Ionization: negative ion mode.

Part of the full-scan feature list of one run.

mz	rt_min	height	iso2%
305.865	18.86	4.1e0	-
455.801	18.86	3.0e0	-
395.847	18.86	2.0e0	-
568.697	18.87	2.0e0	-
161.888	18.88	8.1e0	-
638.662	18.88	2.0e0	-
183.015	18.89	1.2e1	-
105.938	18.89	5.6e0	-
188.943	18.89	2.0e0	-
136.909	18.90	3.0e0	-
656.669	18.90	3.0e0	-
128.932	18.91	7.1e0	-
101.945	18.92	3.0e0	-
559.713	18.92	2.0e0	-
118.991	18.93	1.6e1	-
116.927	18.94	1.5e1	-
144.894	18.94	3.0e0	-
218.869	18.95	1.4e1	-
626.693	18.95	2.0e0	-
116.931	18.96	1.3e1	-
150.915	18.96	4.1e0	-
129.882	18.96	3.0e0	-
146.896	18.96	3.0e0	-
162.897	18.97	1.6e1	-
206.974	18.98	1.9e1	-
100.956	18.98	4.5e0	-
114.949	18.98	2.0e0	-
160.891	18.98	6.1e0	-
164.891	18.98	5.1e0	-
118.957	18.99	2.0e0	-
158.889	19.00	8.1e0	-
161.897	19.01	9.1e0	-
172.866	19.01	6.1e0	-
118.942	19.01	5.1e0	-
542.697	19.02	3.0e0	-
143.889	19.02	2.0e0	-
470.724	19.03	2.0e0	-
152.898	19.04	1.0e1	-
115.922	19.04	6.2e0	-
373.810	19.04	2.0e0	-
101.942	19.05	6.5e0	-
197.898	19.05	2.0e0	-
134.991	19.06	1.2e1	-
160.895	19.06	7.1e0	-
570.720	19.07	5.1e0	-
218.869	19.08	1.2e1	-
263.870	19.08	1.2e1	-
146.887	19.08	7.7e0	-
611.115	19.08	5.1e0	-
229.015	19.08	4.1e0	-
145.881	19.08	3.0e0	-
162.891	19.09	1.2e1	-
136.908	19.09	4.1e0	-
182.959	19.09	4.1e0	-
173.873	19.09	1.9e1	-
134.986	19.10	1.4e1	-
145.934	19.10	1.1e1	-
207.835	19.11	2.0e0	-
100.932	19.12	8.1e0	-
253.832	19.12	4.1e0	-
535.723	19.12	3.0e0	-
146.938	19.13	2.1e1	-
162.935	19.13	5.4e0	-
164.903	19.14	5.1e0	-
153.895	19.14	3.0e0	-
180.902	19.15	7.1e0	-
132.872	19.15	3.0e0	-
326.830	19.16	5.1e0	-
171.872	19.16	4.1e0	-
116.929	19.17	1.8e1	-
174.871	19.19	1.0e1	-
572.698	19.20	2.0e0	-
102.948	19.20	3.5e1	-
190.930	19.20	1.7e1	-
129.893	19.20	5.1e0	-
175.872	19.20	3.0e0	-
294.830	19.21	3.0e0	-
162.984	19.22	1.7e1	-
100.929	19.22	5.1e0	-
217.874	19.23	8.1e0	-
115.922	19.23	4.2e0	-
103.919	19.24	1.6e1	-
336.860	19.24	7.0e0	-
146.904	19.24	5.4e0	-
365.871	19.24	2.0e0	-
178.981	19.25	1.5e1	-
128.931	19.25	3.0e0	-
183.013	19.26	1.6e1	-
174.879	19.26	7.4e0	-
129.936	19.26	4.1e0	-
128.931	19.26	3.0e0	-
152.912	19.27	4.3e0	-
518.732	19.27	3.0e0	-
173.873	19.28	2.0e1	-
188.886	19.28	4.1e0	-
138.021	19.29	3.0e0	-
146.939	19.31	1.6e1	-
159.894	19.31	9.1e0	-
160.891	19.32	1.0e1	-
188.931	19.32	4.1e0	-
429.781	19.33	3.0e0	-
156.893	19.34	1.0e1	-
210.955	19.34	5.1e0	-
116.925	19.35	1.6e1	-
164.896	19.35	5.6e0	-
336.859	19.35	3.0e0	-
206.973	19.37	2.3e1	-
229.021	19.37	4.1e0	-
262.859	19.38	1.5e1	-
118.993	19.38	9.1e0	-
145.931	19.39	8.9e0	-
570.708	19.39	4.1e0	-
134.868	19.42	5.1e0	-
173.870	19.42	1.5e1	-
178.842	19.42	4.1e0	-
101.944	19.43	5.1e0	-
146.944	19.44	1.7e1	-
159.896	19.44	1.0e1	-
